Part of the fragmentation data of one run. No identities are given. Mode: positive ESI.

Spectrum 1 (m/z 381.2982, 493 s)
vs (over 50%)	107.0844 159.0682 161.0446 172.0754 191.0923 193.0979 228.1367 246.9570 281.2877 289.9521
s (15 to 50%)	119.0840 121.0614 135.0795 172.0105 172.1278 185.1357 239.1725 351.1965

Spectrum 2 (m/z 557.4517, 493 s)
vs (over 50%)	301.2119
s (15 to 50%)	302.2154 517.3271
m (4 to 15%)	184.0760 303.2168 499.3209
w (up to 4%)	118.0426 120.9624 140.0710 145.9959 164.9303 238.0457 264.2361 287.3147 301.1752 397.3743 501.3304 527.9172

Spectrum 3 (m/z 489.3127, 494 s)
vs (over 50%)	489.3079
s (15 to 50%)	137.0922 208.1324 211.0880
m (4 to 15%)	102.0672 120.0791 125.1057 181.1034 191.0290 210.1879 239.1057 240.0093 263.1868 319.2265 328.2931 342.3167 443.3875 455.3245

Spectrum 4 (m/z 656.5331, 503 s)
vs (over 50%)	301.1474 353.1854 381.3008 581.2849 637.3380 638.3411
s (15 to 50%)	177.1131 205.0639 227.0939 281.1017 307.2307 338.1953 377.2672 377.3003 382.2990 464.2709 611.3244 653.4375

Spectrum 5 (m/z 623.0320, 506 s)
vs (over 50%)	540.0085 623.0347
s (15 to 50%)	184.0717 284.2937 410.3299 413.9843 477.9986
m (4 to 15%)	103.9880 133.0914 140.0734 163.1111 212.0857 265.1734 296.2581 339.3334 341.3000 456.0044 457.9888

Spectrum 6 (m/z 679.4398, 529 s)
vs (over 50%)	679.4398
s (15 to 50%)	133.0915 137.1388 334.2675 367.3129 375.3299 492.3471 677.4345
m (4 to 15%)	159.0920 197.1908 207.0613 211.0924 279.1555 291.1989 333.2322 594.3602 670.3230 676.6422

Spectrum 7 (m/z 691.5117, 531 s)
vs (over 50%)	184.0726
s (15 to 50%)	185.0781 691.5161
m (4 to 15%)	135.0842 185.1167 261.1819 329.2444 346.3071 355.2613 363.2560 365.2729 367.3226 383.2819 393.9478 409.2588 442.3295 459.3377 689.5011

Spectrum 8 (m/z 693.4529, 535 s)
vs (over 50%)	184.0720 693.4522
s (15 to 50%)	185.0803 325.3143 437.2149 691.4321
m (4 to 15%)	133.0886 139.0801 186.0769 304.1482 305.2238 325.3681 329.2503 349.2919 366.2550 367.2867 482.5346 505.3528

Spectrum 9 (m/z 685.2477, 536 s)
vs (over 50%)	415.2399 483.3629 685.2457
s (15 to 50%)	133.0634 184.0742 209.1275 227.1275 237.2704 264.2692 292.2481 312.3072 348.1931 365.1678 389.3059 397.2137 428.2748 435.3380 493.4285

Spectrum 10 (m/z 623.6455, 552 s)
vs (over 50%)	622.0305
s (15 to 50%)	286.3096 338.3403 339.3469
m (4 to 15%)	97.1031 128.1094 135.1165 223.0503 282.2784 285.3066 286.3505 287.3138 289.1741 303.3079 321.3144 340.3374 477.9810 540.0029

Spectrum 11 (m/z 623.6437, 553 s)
vs (over 50%)	622.0289
s (15 to 50%)	338.3425
m (4 to 15%)	114.0916 128.1049 206.8955 212.2013 281.1128 284.2929 286.3098 287.3133 303.3021 321.3198 338.3869 339.3490 356.3529 540.0024 558.0150 622.1118

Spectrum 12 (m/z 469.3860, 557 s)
vs (over 50%)	469.3873
s (15 to 50%)	111.1156 126.0614 278.9632 302.7806 454.8624
m (4 to 15%)	93.0693 106.0557 112.9650 150.8503 162.9969 179.1108 240.2622 279.1558 280.2978 325.2105 406.4697 467.2701

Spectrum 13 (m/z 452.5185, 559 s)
vs (over 50%)	452.5182
m (4 to 15%)	122.1069 141.0916 142.0470 142.9416 172.8170 183.0615 199.0627 200.8700 242.2872 268.1927 300.8017 389.0314 391.1436 396.1087 406.4133 416.0917 450.4148

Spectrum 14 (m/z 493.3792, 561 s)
vs (over 50%)	433.3219 451.3345
s (15 to 50%)	405.3259 434.3248 452.3342 493.3731
m (4 to 15%)	95.0843 149.1339 164.9262 176.0672 290.8600 310.3256 359.1532 363.1861 378.2625 406.3338 415.3460 452.3816

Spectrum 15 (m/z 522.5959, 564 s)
vs (over 50%)	522.5950
s (15 to 50%)	139.0495 171.1434 250.1454 464.5176 465.5263 504.5126
m (4 to 15%)	101.9227 120.9848 140.0663 147.9250 149.0198 173.0862 190.1180 242.1504 284.2332 294.2768 303.0743

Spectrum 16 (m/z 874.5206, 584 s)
vs (over 50%)	466.5365 738.5443
s (15 to 50%)	254.1398 413.3347 446.0994 462.3924 482.5265 483.5289 550.6216 739.5531 740.5651
m (4 to 15%)	311.2048 414.2768 467.5323 545.2593 629.4493 681.0699 818.5059

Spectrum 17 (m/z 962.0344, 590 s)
vs (over 50%)	482.5319
s (15 to 50%)	480.5123 481.5170 483.5328
m (4 to 15%)	109.0674 147.1091 172.1148 177.0761 262.1271 295.2154 386.9054 400.8504 451.0803 478.7823 484.5374 605.6809 620.6096 829.5134

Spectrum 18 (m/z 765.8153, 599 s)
vs (over 50%)	480.5127
s (15 to 50%)	481.5212 482.5293
m (4 to 15%)	135.0032 148.0314 225.9123 243.1575 266.2819 313.1612 343.2219 372.3130 426.4597 452.3728 625.5152 625.5276 627.5310 641.4670 749.4914

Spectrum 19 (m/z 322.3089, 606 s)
vs (over 50%)	322.3102
s (15 to 50%)	182.1159
m (4 to 15%)	95.0917 124.0761 125.0723 165.0486 179.1053 190.0275 191.1059 200.0959 205.0781 225.1122 237.1539 251.1289 254.1240 276.1051 282.3128 320.1750

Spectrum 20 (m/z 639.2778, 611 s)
vs (over 50%)	279.1143 283.2632
s (15 to 50%)	147.1158 215.1425 223.0530 243.1755 271.2049 280.1193 284.2688 311.2917 335.1774
m (4 to 15%)	147.0176 213.1620 255.2326 313.2730 497.2743 602.4818 636.5989

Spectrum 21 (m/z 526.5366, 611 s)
vs (over 50%)	526.5322
s (15 to 50%)	524.5616 524.5823
m (4 to 15%)	95.0938 127.1215 147.1236 164.1562 188.0655 191.0265 192.1077 252.2803 299.1632 312.3144 437.3604 463.4519 506.5248 523.5607 523.6060

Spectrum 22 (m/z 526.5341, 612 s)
vs (over 50%)	526.5346
s (15 to 50%)	523.5942 524.5635
m (4 to 15%)	121.1030 209.1203 246.9353 266.2866 285.1490 293.2039 333.2351 339.3664 342.3095 356.2397 431.4359 473.3976 484.3922 510.3410 524.3337

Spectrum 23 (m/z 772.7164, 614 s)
vs (over 50%)	494.5659
s (15 to 50%)	495.5703
m (4 to 15%)	116.0877 119.0846 119.1054 124.0874 130.0970 173.1596 206.9786 215.0254 269.2487 310.1786 317.0959 405.1963 435.2859 449.2961 496.5660 769.6616

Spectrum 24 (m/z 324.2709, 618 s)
vs (over 50%)	324.2722
s (15 to 50%)	112.0203
m (4 to 15%)	99.0117 113.0260 114.0384 121.0633 124.0893 135.0770 145.0882 158.9689 187.1583 192.1486 193.0506 196.1201 202.0349 266.1649 282.3191 305.2753

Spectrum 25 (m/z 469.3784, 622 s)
vs (over 50%)	466.5343 467.5363
s (15 to 50%)	104.9713 125.0946 287.1745 469.3772
m (4 to 15%)	97.0713 133.0634 134.9987 157.0478 179.1055 203.0679 206.9471 299.1940 308.7414 357.0881 410.1769 433.4282

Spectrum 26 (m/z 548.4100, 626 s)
vs (over 50%)	286.1786
s (15 to 50%)	287.1852 532.5402
m (4 to 15%)	124.0894 149.0950 149.1314 157.1373 158.9791 166.0998 202.2301 205.1578 213.1144 217.0967 255.1168 273.1010 286.2151 296.3365 321.2077

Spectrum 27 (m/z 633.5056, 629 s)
vs (over 50%)	631.4862 633.5069
s (15 to 50%)	115.0788 124.0761 177.0153 177.1124 194.9944 226.0675 265.2966 271.0516 280.2324 412.3006 417.3613 429.3355 480.3619 601.4856
m (4 to 15%)	473.3863 494.5687

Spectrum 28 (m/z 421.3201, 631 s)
vs (over 50%)	421.3209
m (4 to 15%)	120.9869 133.1037 158.9665 168.0679 186.0045 221.2251 223.1154 224.1201 232.1359 321.1483 373.2799 375.2180 375.3220 377.2846 378.2196 403.3172 406.3568

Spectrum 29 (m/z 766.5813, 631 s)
vs (over 50%)	494.5618 766.5847
s (15 to 50%)	495.5716
m (4 to 15%)	123.1173 135.0889 164.0086 181.9526 195.0060 242.9193 300.2886 307.2625 373.0925 446.4110 496.5638 631.5299 641.4828 752.8376 764.8732

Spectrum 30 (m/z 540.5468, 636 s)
vs (over 50%)	540.5497
m (4 to 15%)	47.9147 73.9650 118.0835 121.1028 163.1515 184.8730 232.9877 237.2272 264.2678 265.2751 281.2749 284.3009 301.2911 322.3414 377.2769 424.4203 537.4360

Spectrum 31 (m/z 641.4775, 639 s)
vs (over 50%)	641.4738
s (15 to 50%)	601.4835 602.4828
m (4 to 15%)	132.1087 198.9894 214.0069 249.0100 263.0898 267.0873 281.1037 283.0860 298.1067 351.1586 352.1875 576.4984 603.4933 638.4827 639.3267

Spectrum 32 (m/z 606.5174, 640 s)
vs (over 50%)	231.0026 269.0900 603.4875 604.4911
s (15 to 50%)	181.0001 196.9913 199.0073 200.9887 213.0001 214.0081 214.9974 228.9970 230.0018 249.0145 250.0793 251.0746 265.0907 284.1030

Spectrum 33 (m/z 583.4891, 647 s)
vs (over 50%)	583.4913
s (15 to 50%)	124.0871 283.2107 328.2028
m (4 to 15%)	127.0989 201.1573 207.0955 242.2593 286.3059 312.3243 335.2333 396.3733 401.2679 405.2796 490.4651 496.3021 539.5486 581.4663

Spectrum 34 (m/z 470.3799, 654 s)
vs (over 50%)	470.3752
s (15 to 50%)	467.5335
m (4 to 15%)	104.9736 112.1005 123.1239 145.1030 179.1801 180.0166 195.1726 197.1241 219.1786 245.1022 281.1689 351.0777 361.2587 376.4250 422.2006 437.0739

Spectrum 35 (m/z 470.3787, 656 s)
vs (over 50%)	470.3748
m (4 to 15%)	147.1146 151.1066 157.0602 171.0706 196.1343 202.2133 247.2382 251.0912 254.9645 287.1765 291.2295 343.2220 350.2881 410.4422 433.4156 457.1375 467.5383

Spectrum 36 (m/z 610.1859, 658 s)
vs (over 50%)	299.0646 355.0726 356.0693
s (15 to 50%)	167.0589 221.0866 239.0968 241.0901 281.0521 282.2731 285.0077 300.0629 304.0236 344.9723 357.0692 373.0782 400.9853 415.0330 418.9854

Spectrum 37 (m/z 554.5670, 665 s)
vs (over 50%)	554.5643
s (15 to 50%)	286.1793 287.1790 296.3328
m (4 to 15%)	140.1438 232.9877 248.9599 283.2785 310.3496 332.2302 477.5168 534.5649 535.5566 536.5766 537.5881 551.6326 552.5898 552.6314

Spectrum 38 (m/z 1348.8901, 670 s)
vs (over 50%)	685.4398
s (15 to 50%)	664.4626 686.4414
m (4 to 15%)	272.0316 448.3155 490.9550 640.6711 661.5524 663.4610 665.4674 686.2217 686.3823 687.4427 703.4507 1062.6945 1078.1333 1128.8617 1162.0677

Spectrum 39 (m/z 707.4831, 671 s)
vs (over 50%)	639.4979 640.5008
s (15 to 50%)	124.0905 147.0753 336.2938 551.3229 601.4911 608.3823 641.4892 641.6180 663.4621 668.2287
m (4 to 15%)	177.1162 252.1255 321.1759 323.1747 421.4082 448.3489

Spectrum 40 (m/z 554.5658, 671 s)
vs (over 50%)	554.5666
s (15 to 50%)	282.2815
m (4 to 15%)	67.9634 101.0577 173.1674 178.1146 253.0811 275.1285 277.0376 300.2953 301.2864 312.3213 316.1833 493.5524 497.2465 519.5609 542.1011 552.6124

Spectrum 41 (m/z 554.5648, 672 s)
vs (over 50%)	554.5693
s (15 to 50%)	264.2711 282.2830 300.2892 301.2890 537.5969
m (4 to 15%)	125.1366 233.0816 242.2839 252.2639 288.2069 296.2874 296.3290 298.3109 311.1659 314.2063 323.1268 437.2928

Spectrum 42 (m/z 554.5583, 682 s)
vs (over 50%)	288.1949 554.5655
s (15 to 50%)	260.1672 265.2447 266.2889 282.2810 289.1983 300.2915 301.2922 492.5473 494.5323 515.4127 551.6393
m (4 to 15%)	90.9774 233.9139 284.2952 493.5522 552.5787

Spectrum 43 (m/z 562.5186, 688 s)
vs (over 50%)	562.5192
s (15 to 50%)	165.0285 264.2720
m (4 to 15%)	135.0844 164.9239 192.1217 235.0103 252.2764 257.2299 284.2874 284.9681 306.2740 369.0837 377.2702 415.3588 553.3878 555.3535 559.5833

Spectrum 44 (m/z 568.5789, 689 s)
vs (over 50%)	264.2694 568.5845
s (15 to 50%)	265.2751 270.3160 282.2787 282.3083 292.3157
m (4 to 15%)	182.9646 211.2035 252.2579 280.3058 291.2328 296.3023 334.9315 429.3282 457.1161 462.3498 565.5449

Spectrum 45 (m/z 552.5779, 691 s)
vs (over 50%)	264.2689
s (15 to 50%)	265.2704 278.2821 282.2815 296.3275 300.2885 492.5504 550.6247
m (4 to 15%)	109.1066 135.1231 254.2871 280.1621 298.3101 314.2119 315.2111 347.2543 493.5466 552.5792

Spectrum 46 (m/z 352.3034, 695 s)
vs (over 50%)	352.3028
m (4 to 15%)	126.0701 153.1093 175.1449 179.1743 181.1192 189.0914 217.0789 217.1609 219.0544 224.1468 233.1393 251.1224 252.0840 267.1029 269.1535 303.1917 315.1867

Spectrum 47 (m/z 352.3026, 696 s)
vs (over 50%)	352.3045
m (4 to 15%)	119.0880 139.1129 149.9823 158.9654 168.0861 182.1268 184.9814 212.1146 213.1174 217.0353 221.1219 227.0372 232.1089 241.1533 280.7154 292.3059 325.6873

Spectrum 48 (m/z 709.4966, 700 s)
vs (over 50%)	641.5081
s (15 to 50%)	642.5095
m (4 to 15%)	143.1026 159.0989 215.2022 257.3145 265.0627 283.2592 283.3079 309.1978 401.3543 454.4893 505.3307 522.5977 641.5838 643.5134 645.5392 668.2686

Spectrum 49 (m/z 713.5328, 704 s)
vs (over 50%)	645.5428 646.5458
s (15 to 50%)	575.4993 589.4764 644.7942 710.6271 711.4333
m (4 to 15%)	158.9771 214.8334 226.9897 472.2210 564.4645 636.5278 647.5514 698.5297 699.0289 709.6655 710.7447

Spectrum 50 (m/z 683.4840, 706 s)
vs (over 50%)	615.4997 616.5063
s (15 to 50%)	377.2151 617.5040 619.5278
m (4 to 15%)	118.0230 125.1144 129.0921 177.0838 231.1436 277.1629 368.1667 379.1711 382.1651 387.2859 608.4082 616.5814 681.6422

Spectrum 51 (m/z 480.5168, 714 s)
vs (over 50%)	480.5207
s (15 to 50%)	124.0872 136.1166 217.0765 247.0697 254.2822 256.2635 256.3091 257.2743 258.2799 282.3165 284.2949 464.5175
m (4 to 15%)	111.0485 169.1600 184.1767 209.1203 418.4227

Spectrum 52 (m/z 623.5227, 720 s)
vs (over 50%)	623.5256
s (15 to 50%)	150.1261 158.9672 174.9372 216.9179 227.8762 240.2740 254.2822 258.1449 264.2692 492.5496 620.5404 620.5965
m (4 to 15%)	138.1344 234.1876 261.1460 282.2791 476.0045

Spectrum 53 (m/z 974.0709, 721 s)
vs (over 50%)	522.5962 523.6010
s (15 to 50%)	524.6076
m (4 to 15%)	117.0898 243.9391 490.8040 521.3602 522.6899 524.6539
w (up to 4%)	216.9227 279.0191 410.8568 478.4468 480.5186 498.9092 523.4456 551.4005 778.6321

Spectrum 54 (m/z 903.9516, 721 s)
vs (over 50%)	452.4820
s (15 to 50%)	453.4844
m (4 to 15%)	454.4910
w (up to 4%)	125.0831 174.9344 177.1127 204.1593 216.9223 249.0757 337.9644 433.3525 452.0760 456.3323 522.6007 619.5137 655.0272 679.5549 760.5062

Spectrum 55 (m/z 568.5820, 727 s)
vs (over 50%)	264.2680 568.5833
s (15 to 50%)	252.2678 265.2708 266.2710 282.2809
m (4 to 15%)	120.9869 122.1023 158.9624 211.2062 220.9945 247.2504 292.3001 299.0801 357.2115 394.2549 407.2788 421.9382

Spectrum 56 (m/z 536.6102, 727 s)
vs (over 50%)	536.6097
s (15 to 50%)	109.1005 238.9294 255.0690 261.1107 270.3181 282.2790 282.3126 343.2224 400.2889
m (4 to 15%)	139.0377 177.1114 178.1143 214.9929 216.9326 223.0649 261.0658 348.2631

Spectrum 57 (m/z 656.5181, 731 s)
vs (over 50%)	588.5284
s (15 to 50%)	589.5336
m (4 to 15%)	136.0443 141.1148 159.0766 166.1021 211.2349 242.2157 272.1586 301.2218 308.1785 316.9853 372.2931 450.8851 588.4616 588.6284 590.5294 592.6400

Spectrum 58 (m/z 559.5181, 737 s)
vs (over 50%)	559.5172
s (15 to 50%)	226.9516 269.0693 422.2697 511.4958 557.4924
m (4 to 15%)	98.1062 131.0692 167.0750 177.1133 221.0068 230.9234 282.9882 308.0957 363.0932 425.2568 466.9221 515.3919

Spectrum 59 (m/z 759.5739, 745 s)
vs (over 50%)	759.5754
s (15 to 50%)	266.1845 272.0836
m (4 to 15%)	165.0690 216.9239 220.0707 235.0525 237.1049 331.3361 339.0365 386.2641 429.0975 451.1939 454.4975 459.8783 478.4340 756.4838 756.7681

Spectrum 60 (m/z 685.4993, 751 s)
vs (over 50%)	617.5108
s (15 to 50%)	618.5217 619.5143
m (4 to 15%)	94.0633 100.0431 124.0828 142.1631 223.0621 231.1922 283.2421 314.2879 385.2220 396.3301 483.4430 496.5461 542.5776 617.6013 635.5687

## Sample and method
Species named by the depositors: Pseudomonas aeruginosa group
MS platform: maXis
Study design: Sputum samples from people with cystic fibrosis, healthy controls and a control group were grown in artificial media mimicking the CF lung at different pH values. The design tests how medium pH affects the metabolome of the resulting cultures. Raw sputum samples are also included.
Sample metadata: health: cystic fibrosis; material: sputum culture in artificial CF medium; setting: pH 5.5
Data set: WinCF pH Experiments
Tags: cystic fibrosis
Accession: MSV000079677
